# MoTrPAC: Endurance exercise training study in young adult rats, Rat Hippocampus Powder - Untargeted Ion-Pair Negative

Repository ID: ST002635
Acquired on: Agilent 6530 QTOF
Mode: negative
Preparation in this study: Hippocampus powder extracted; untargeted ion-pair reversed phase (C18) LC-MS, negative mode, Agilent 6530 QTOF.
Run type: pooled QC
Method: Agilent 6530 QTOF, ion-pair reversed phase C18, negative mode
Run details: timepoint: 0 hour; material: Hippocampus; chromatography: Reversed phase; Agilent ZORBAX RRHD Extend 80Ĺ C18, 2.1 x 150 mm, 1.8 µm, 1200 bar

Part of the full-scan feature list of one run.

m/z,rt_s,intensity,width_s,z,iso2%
512.309,844,1.3e3,11,-,-
979.042,844,1.3e3,10,-,-
1001.051,844,1.1e3,21,-,-
472.261,845,1.7e3,16,-,-
1053.034,845,1.7e3,7,-,-
966.010,845,1.6e3,18,-,-
1165.063,845,1.6e3,15,-,-
1083.052,845,1.6e3,11,-,-
1151.056,845,1.5e3,17,1,107
1122.051,845,1.4e3,13,-,-
1017.044,845,1.3e3,19,-,-
143.991,845,1.2e3,14,-,-
494.332,845,1.2e3,6,-,-
987.045,845,1.2e3,30,1,-
1114.056,845,1.2e3,9,-,-
1003.041,845,1.2e3,17,-,-
1006.055,845,1.1e3,5,-,-
1081.718,846,4.2e3,22,-,-
1191.055,846,2.1e3,13,-,-
572.311,846,2.0e3,18,-,-
1109.054,846,2.0e3,16,1,99
1149.053,846,1.7e3,15,-,-
1133.057,846,1.7e3,15,1,96
1065.049,846,1.7e3,11,-,-
1129.045,846,1.6e3,16,1,-
1107.050,846,1.6e3,16,-,-
1085.043,846,1.6e3,6,-,-
1155.056,846,1.6e3,11,-,-
1045.042,846,1.5e3,11,-,-
1069.041,846,1.5e3,17,-,-
1169.058,846,1.5e3,22,1,110
1061.045,846,1.5e3,15,-,-
1051.052,846,1.4e3,9,-,-
992.043,846,1.3e3,14,-,-
1194.063,846,1.2e3,5,-,-
955.044,846,1.2e3,17,-,-
546.261,846,1.2e3,6,-,-
1023.048,846,1.1e3,13,-,-
976.059,846,1.1e3,13,-,-
1020.054,846,1.1e3,14,-,-
1008.053,846,1.1e3,12,-,-
1158.071,846,1.0e3,12,-,-
911.763,847,4.5e3,22,-,-
1187.063,847,1.9e3,9,1,-
1147.050,847,1.8e3,16,-,-
1183.063,847,1.8e3,17,-,-
1173.054,847,1.8e3,14,1,108
1009.041,847,1.7e3,4,1,-
1119.047,847,1.6e3,17,-,-
1118.066,847,1.6e3,10,-,-
1081.042,847,1.5e3,16,-,-
1032.061,847,1.4e3,9,-,-
1079.040,847,1.4e3,14,-,-
1033.045,847,1.3e3,18,-,-
1160.070,847,1.3e3,12,-,-
1021.050,847,1.3e3,10,-,-
1054.055,847,1.3e3,10,-,-
407.265,847,1.2e3,10,-,-
141.017,847,1.2e3,6,-,-
941.028,847,1.1e3,8,-,-
826.786,848,4.1e3,36,-,-
467.287,848,2.7e3,21,-,-
1117.049,848,2.1e3,14,-,-
1137.055,848,1.8e3,18,-,-
1179.057,848,1.8e3,11,1,87
1159.045,848,1.8e3,7,-,-
1161.055,848,1.8e3,4,-,-
1103.053,848,1.8e3,10,-,-
1062.039,848,1.7e3,12,1,-
1007.032,848,1.7e3,16,-,-
1067.042,848,1.6e3,16,-,-
1115.048,848,1.6e3,16,-,-
1093.048,848,1.5e3,17,1,-
1039.045,848,1.4e3,9,-,-
1005.039,848,1.4e3,22,-,-
1049.047,848,1.4e3,21,-,-
1072.053,848,1.3e3,10,-,-
1190.057,848,1.3e3,7,-,-
1035.044,848,1.2e3,18,-,-
1140.063,848,1.2e3,14,-,-
494.296,848,1.2e3,11,-,-
1016.060,848,1.1e3,8,-,-
1195.059,849,1.8e3,19,-,-
1099.054,849,1.7e3,8,-,-
544.281,849,1.7e3,14,-,-
1144.062,849,1.6e3,19,-,-
991.033,849,1.2e3,13,-,-
1106.053,849,1.2e3,14,-,-
1105.034,850,2.0e3,11,-,-
1096.054,850,1.9e3,11,1,-
1169.042,850,1.8e3,12,-,-
1185.037,850,1.7e3,7,-,-
1121.038,850,1.5e3,9,-,-
1050.050,850,1.5e3,16,-,-
1088.052,850,1.2e3,15,-,-
986.032,850,1.1e3,7,-,-
471.991,851,1.5e3,28,-,-
996.711,852,4.2e3,12,-,-
1166.661,852,3.4e3,9,-,-
1117.011,852,2.4e3,20,-,-
1167.026,852,2.2e3,16,-,-
1177.012,852,2.0e3,10,-,-
316.912,852,1.9e3,12,-,-
868.043,852,1.9e3,10,1,35
1101.010,852,1.7e3,13,-,-
1103.021,852,1.7e3,13,-,-
1037.007,852,1.5e3,12,-,-
971.000,852,1.4e3,11,-,-
1003.023,852,1.2e3,9,-,-
1191.025,853,2.4e3,12,-,-
1038.019,853,2.1e3,10,-,-
1151.027,853,2.1e3,14,-,-
1131.027,853,1.9e3,8,-,-
1157.027,853,1.8e3,13,-,-
975.006,853,1.4e3,20,1,-
1015.011,853,1.3e3,15,-,-
997.027,853,1.1e3,13,-,-
902.015,853,1.1e3,18,-,-
911.736,854,4.0e3,9,-,-
1081.686,854,3.8e3,9,-,-
1175.021,854,2.0e3,24,-,-
953.011,854,1.9e3,10,-,-
824.352,854,1.9e3,6,-,-
1039.003,854,1.8e3,13,-,-
485.263,854,1.7e3,9,-,-
1035.007,854,1.6e3,13,-,-
997.011,854,1.6e3,15,-,-
1033.009,854,1.5e3,24,-,-
968.025,854,1.3e3,6,-,-
1003.014,854,1.3e3,14,-,-
978.997,854,1.2e3,19,-,-
717.392,855,2.6e3,6,-,-
739.374,855,2.5e3,6,1,-
1147.014,855,2.4e3,20,-,-
391.278,855,2.2e3,11,1,-
1161.024,855,2.1e3,22,-,-
1187.016,855,2.0e3,5,1,-
1029.007,855,2.0e3,17,-,-
1197.021,855,2.0e3,14,-,-
1146.042,855,1.8e3,16,-,-
1061.013,855,1.8e3,25,-,-
1085.022,855,1.8e3,16,-,-
1046.020,855,1.7e3,29,-,-
1115.016,855,1.7e3,9,-,-
1111.018,855,1.7e3,13,-,-
1066.033,855,1.7e3,8,-,-
1129.009,855,1.7e3,10,-,-
1052.027,855,1.6e3,13,-,-
1083.016,855,1.6e3,13,-,-
1053.013,855,1.6e3,10,-,-
1063.021,855,1.6e3,10,-,-
1011.012,855,1.5e3,8,-,-
143.988,855,1.4e3,6,-,-
988.017,855,1.4e3,13,-,-
986.015,855,1.3e3,12,-,-
1001.011,855,1.3e3,8,-,-
1043.007,855,1.3e3,20,-,-
516.238,855,1.2e3,8,-,-
471.250,856,4.9e3,20,-,-
1122.998,856,2.3e3,9,-,-
1118.033,856,2.2e3,15,-,-
1181.014,856,2.2e3,20,-,-
1138.037,856,2.1e3,22,-,-
327.188,856,2.0e3,28,-,-
1048.020,856,2.0e3,11,-,-
1105.015,856,1.8e3,27,-,-
1022.021,856,1.8e3,31,-,-
1127.011,856,1.8e3,11,-,-
1143.016,856,1.7e3,21,-,-
1071.011,856,1.6e3,8,-,-
1057.009,856,1.6e3,18,-,-
1030.024,856,1.6e3,18,-,-
970.022,856,1.6e3,18,-,-
1062.999,856,1.6e3,20,-,-
640.384,856,1.6e3,8,-,-
603.354,856,1.6e3,7,-,-
540.360,856,1.5e3,6,-,-
1016.013,856,1.5e3,9,-,-
1028.022,856,1.4e3,13,-,-
1009.008,856,1.4e3,17,-,-
955.015,856,1.3e3,14,-,-
972.017,856,1.3e3,5,-,-
132.920,856,1.2e3,11,-,-
389.989,856,1.1e3,6,-,-
656.811,857,2.9e3,9,-,-
472.248,857,2.5e3,13,-,-
598.329,857,2.5e3,6,-,-
984.986,857,2.2e3,23,-,-
1122.030,857,2.1e3,14,-,-
1177.027,857,2.1e3,10,-,-
1086.028,857,2.0e3,14,-,-
1095.013,857,1.9e3,17,-,-
1087.018,857,1.9e3,15,-,-
1070.027,857,1.8e3,10,-,-
1047.009,857,1.6e3,12,-,-
1113.016,857,1.6e3,26,-,-
1053.002,857,1.6e3,10,-,-
1097.015,857,1.5e3,8,-,-
1044.019,857,1.5e3,32,1,-
1006.024,857,1.5e3,9,-,-
434.275,857,1.5e3,8,-,-
928.010,857,1.4e3,8,-,-
1052.050,857,1.3e3,21,-,-
1018.018,857,1.3e3,10,-,-
999.011,857,1.2e3,17,-,-
943.000,857,1.1e3,8,-,-
933.003,857,1.1e3,10,-,-
965.001,857,1.1e3,7,-,-
960.021,857,1.1e3,10,-,-
994.999,857,1.0e3,17,-,-
826.761,858,3.6e3,10,-,-
467.273,858,3.6e3,18,-,-
486.861,858,2.4e3,9,-,-
1150.033,858,2.1e3,20,-,-
1189.015,858,2.1e3,4,1,-
1062.022,858,2.1e3,12,-,-
1186.034,858,2.0e3,10,-,-
1148.027,858,2.0e3,8,-,-
1120.017,858,2.0e3,26,-,-
1126.029,858,1.9e3,13,-,-
1091.011,858,1.9e3,13,1,-
1051.003,858,1.9e3,6,-,-
1104.034,858,1.9e3,15,-,-
1075.017,858,1.9e3,13,-,-
1132.044,858,1.8e3,25,-,-
1078.022,858,1.8e3,13,-,-
1089.016,858,1.8e3,15,-,-
1100.033,858,1.7e3,10,-,-
958.012,858,1.6e3,34,-,-
1055.021,858,1.5e3,17,-,-
1002.017,858,1.5e3,23,-,-
978.011,858,1.4e3,7,-,-
541.379,858,1.3e3,6,-,-
993.012,858,1.2e3,11,-,-
917.011,858,1.1e3,14,-,-
1125.010,859,2.0e3,25,-,-
231.937,859,2.0e3,12,-,-
982.000,859,2.0e3,10,-,-
1173.021,859,1.9e3,14,1,-
1102.028,859,1.9e3,15,-,-
1066.014,859,1.8e3,25,-,-
1157.010,859,1.7e3,17,-,-
1024.014,859,1.6e3,28,-,-
1142.030,859,1.6e3,12,-,-
1067.004,859,1.6e3,21,-,-
990.010,859,1.5e3,22,-,-
1128.029,859,1.5e3,11,1,-
1049.011,859,1.5e3,13,-,-
960.000,859,1.3e3,14,-,-
1005.017,859,1.3e3,22,-,-
553.991,859,1.2e3,23,-,-
595.977,859,1.2e3,9,-,-
407.255,859,1.2e3,20,-,-
938.006,859,1.1e3,6,-,-
130.941,860,3.8e3,19,-,-
1114.892,860,2.7e3,8,-,-
1149.014,860,2.4e3,25,-,-
1110.028,860,2.3e3,13,-,-
1196.045,860,2.2e3,14,-,-
1068.030,860,2.1e3,16,-,-
1064.022,860,2.0e3,32,-,-
1152.031,860,2.0e3,14,-,-
1162.047,860,1.9e3,24,-,-
1144.028,860,1.8e3,26,-,-
1193.010,860,1.8e3,6,-,-
1116.030,860,1.8e3,7,-,-
1096.027,860,1.8e3,13,-,-
1131.010,860,1.7e3,22,-,-
1169.025,860,1.7e3,11,1,-
1106.026,860,1.7e3,12,-,-
1084.022,860,1.7e3,27,-,-
1056.032,860,1.7e3,13,-,-
1137.019,860,1.6e3,19,-,-
1060.023,860,1.6e3,15,-,-
1026.012,860,1.6e3,5,-,-
945.998,860,1.4e3,12,1,-
1010.996,860,1.4e3,16,-,-
560.265,860,1.4e3,9,-,-
1023.007,860,1.4e3,13,-,-
542.302,860,1.4e3,17,-,-
987.000,860,1.3e3,18,-,-
469.016,860,1.1e3,23,-,-
942.015,860,1.1e3,8,-,-
469.271,860,1.1e3,21,-,-
896.017,860,1.1e3,11,-,-
774.995,861,4.9e3,5,-,-
1056.018,861,2.1e3,13,-,-
1178.029,861,2.1e3,10,-,-
1130.029,861,2.0e3,21,-,-
1134.034,861,2.0e3,6,-,-
998.021,861,1.9e3,13,-,-
1160.026,861,1.7e3,11,-,-
1042.024,861,1.5e3,14,-,-
952.001,861,1.4e3,12,-,-
493.324,861,1.3e3,11,-,-
912.007,861,1.2e3,12,-,-
948.017,861,1.1e3,10,-,-
932.020,861,1.1e3,16,-,-
978.149,862,4.2e3,4,1,30
1063.122,862,3.8e3,4,1,-
429.144,862,3.8e3,4,-,-
926.377,862,3.5e3,4,-,-
511.145,862,3.1e3,4,-,-
841.402,862,3.0e3,4,-,-
432.119,862,3.0e3,4,-,-
1011.353,862,2.7e3,4,-,-
1096.330,862,2.3e3,4,-,-
1156.040,862,2.2e3,6,-,-
599.094,862,2.0e3,4,-,-
517.095,862,1.8e3,4,-,-
596.122,862,1.8e3,4,-,-
1168.037,862,1.8e3,19,-,-
1077.010,862,1.7e3,20,-,-
574.298,862,1.4e3,6,-,-
555.392,862,1.3e3,4,-,-
1000.020,862,1.3e3,14,-,-
602.068,862,1.3e3,4,-,-
936.017,862,1.2e3,10,-,-
572.297,863,4.5e3,12,-,-
859.971,863,4.5e3,9,1,-
585.278,863,4.3e3,3,-,-
764.501,863,4.2e3,4,-,-
563.295,863,4.1e3,7,-,-
328.136,863,3.6e3,4,-,-
673.405,863,3.3e3,4,-,-
1179.016,863,2.4e3,12,-,-
840.203,863,2.3e3,8,-,-
750.389,863,2.2e3,7,-,-
1194.029,863,2.1e3,24,-,-
1073.015,863,2.0e3,15,1,-
1010.152,863,2.0e3,7,-,-
1182.040,863,1.9e3,14,-,-
1072.027,863,1.8e3,33,-,-
1080.022,863,1.7e3,14,-,-
1033.023,863,1.7e3,20,-,-
1020.015,863,1.7e3,16,1,-
1154.037,863,1.7e3,9,-,-
519.300,863,1.5e3,5,-,-
1120.057,863,1.5e3,8,-,-
914.017,863,1.3e3,4,-,-
969.008,863,1.2e3,21,-,-
1000.999,863,1.2e3,5,-,-
962.998,863,1.2e3,18,-,-
972.031,863,1.1e3,8,-,-
379.145,864,2.2e3,9,-,-
925.176,864,2.1e3,7,-,-
1136.030,864,2.0e3,29,-,-
1100.019,864,1.9e3,17,-,-
1058.019,864,1.8e3,28,-,-
1114.023,864,1.7e3,33,-,-
1088.035,864,1.6e3,5,-,-
996.027,864,1.6e3,19,-,-
1004.010,864,1.6e3,23,1,-
964.003,864,1.4e3,23,-,-
1044.996,864,1.3e3,13,-,-
976.995,864,1.3e3,18,-,-
992.010,864,1.2e3,7,-,-
756.229,864,1.2e3,6,-,-
924.017,864,1.0e3,25,-,-
1097.029,865,1.9e3,16,-,-
1008.026,865,1.7e3,27,-,-
968.038,865,1.3e3,6,-,-
552.071,867,3.6e3,9,-,-
1040.018,867,2.2e3,28,-,-
468.272,867,2.2e3,21,-,-
1140.019,867,1.9e3,17,-,-
1130.012,867,1.9e3,12,-,-
1166.022,867,1.8e3,23,-,-
1132.027,867,1.8e3,20,-,-
1192.030,867,1.6e3,24,-,-
1078.998,867,1.6e3,8,-,-
928.017,867,1.2e3,21,-,-
309.145,867,1.2e3,8,-,-
595.297,867,1.1e3,7,-,-
806.996,868,2.3e3,8,-,-
545.265,868,1.9e3,13,-,-
656.814,868,1.8e3,10,-,-
1048.009,868,1.7e3,5,-,-
1081.688,868,1.6e3,5,3,-
1166.660,868,1.6e3,5,-,-
648.316,868,1.6e3,4,-,-
891.976,868,1.5e3,7,-,-
1037.005,868,1.2e3,9,-,-
1085.008,868,1.2e3,4,-,-
965.999,868,1.2e3,8,1,-
1112.017,869,2.1e3,19,-,-
1176.030,869,2.0e3,20,-,-
1198.019,869,2.0e3,10,-,-
1070.016,869,2.0e3,13,-,-
1128.021,869,1.8e3,16,-,-
498.280,869,1.7e3,20,-,-
1118.015,869,1.7e3,4,-,-
570.313,869,1.7e3,20,-,-
1078.013,869,1.7e3,13,-,-
586.313,869,1.7e3,11,-,-
1158.016,869,1.6e3,10,-,-
1102.013,869,1.5e3,6,-,-
1034.002,869,1.5e3,9,1,-
390.300,869,1.5e3,4,-,-
955.990,869,1.4e3,10,-,-
